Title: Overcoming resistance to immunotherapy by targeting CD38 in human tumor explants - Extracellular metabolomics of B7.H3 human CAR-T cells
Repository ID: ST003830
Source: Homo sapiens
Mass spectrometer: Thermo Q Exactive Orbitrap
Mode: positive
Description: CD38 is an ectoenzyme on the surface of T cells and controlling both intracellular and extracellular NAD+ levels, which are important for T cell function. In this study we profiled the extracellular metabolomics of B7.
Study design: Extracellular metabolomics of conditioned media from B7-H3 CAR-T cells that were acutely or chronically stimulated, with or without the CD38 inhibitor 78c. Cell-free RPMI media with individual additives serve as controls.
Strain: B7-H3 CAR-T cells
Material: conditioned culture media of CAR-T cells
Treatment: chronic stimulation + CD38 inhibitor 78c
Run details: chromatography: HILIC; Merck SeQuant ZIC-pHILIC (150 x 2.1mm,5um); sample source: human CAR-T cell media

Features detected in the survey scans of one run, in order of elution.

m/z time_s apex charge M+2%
234.077 1148 2.0e6 - -
214.091 1148 7.1e5 - -
176.123 1148 5.4e5 - -
263.146 1149 2.7e6 1 -
176.092 1149 1.2e6 1 -
446.847 1149 4.1e5 - -
685.282 1156 1.4e6 1 10
301.147 1156 5.7e5 - -
448.689 1156 5.2e5 2 -
510.199 1156 3.8e5 - -
292.142 1157 1.1e6 - -
600.285 1157 1.1e6 - -
406.190 1157 4.6e5 2 -
392.288 1157 3.5e5 1 -
88.076 1163 1.1e6 1 -
133.105 1163 3.5e5 - -
172.133 1164 2.3e6 - -
126.055 1164 8.1e5 - -
152.048 1164 6.0e5 - -
116.071 1164 5.8e5 - -
128.107 1164 3.8e5 - -
213.099 1166 1.1e6 1 -
109.101 1167 4.3e5 - -
300.645 1170 2.8e6 - -
164.067 1170 1.5e6 - -
149.024 1170 6.8e5 - -
202.180 1170 5.4e5 - -
125.071 1170 5.3e5 - -
132.077 1170 5.1e5 - -
186.944 1170 4.2e5 - -
122.006 1170 3.5e5 - -
171.149 1170 3.5e5 - -
124.087 1174 2.3e6 - -
222.109 1176 1.7e6 1 -
119.040 1181 4.9e5 - -
123.040 1184 2.7e6 1 13
141.051 1184 5.5e5 - -
122.006 1184 4.3e5 - -
120.972 1184 3.4e5 - -
296.926 1186 4.0e5 - -
171.113 1187 2.8e6 - -
143.040 1187 1.6e6 - -
239.139 1187 1.5e6 - -
156.077 1187 1.4e6 - -
194.085 1187 5.4e5 - -
190.108 1188 4.4e5 - -
194.118 1188 3.7e5 - -
114.092 1195 1.6e6 - -
377.665 1195 1.3e6 2 -
374.904 1195 6.0e5 1 -
198.001 1197 4.0e5 - -
162.076 1198 1.1e6 - -
147.077 1198 8.1e5 - -
74.097 1198 7.1e5 - -
130.050 1198 6.9e5 - -
337.172 1198 4.9e5 1 -
309.129 1198 4.5e5 - -
104.071 1199 1.1e6 1 -
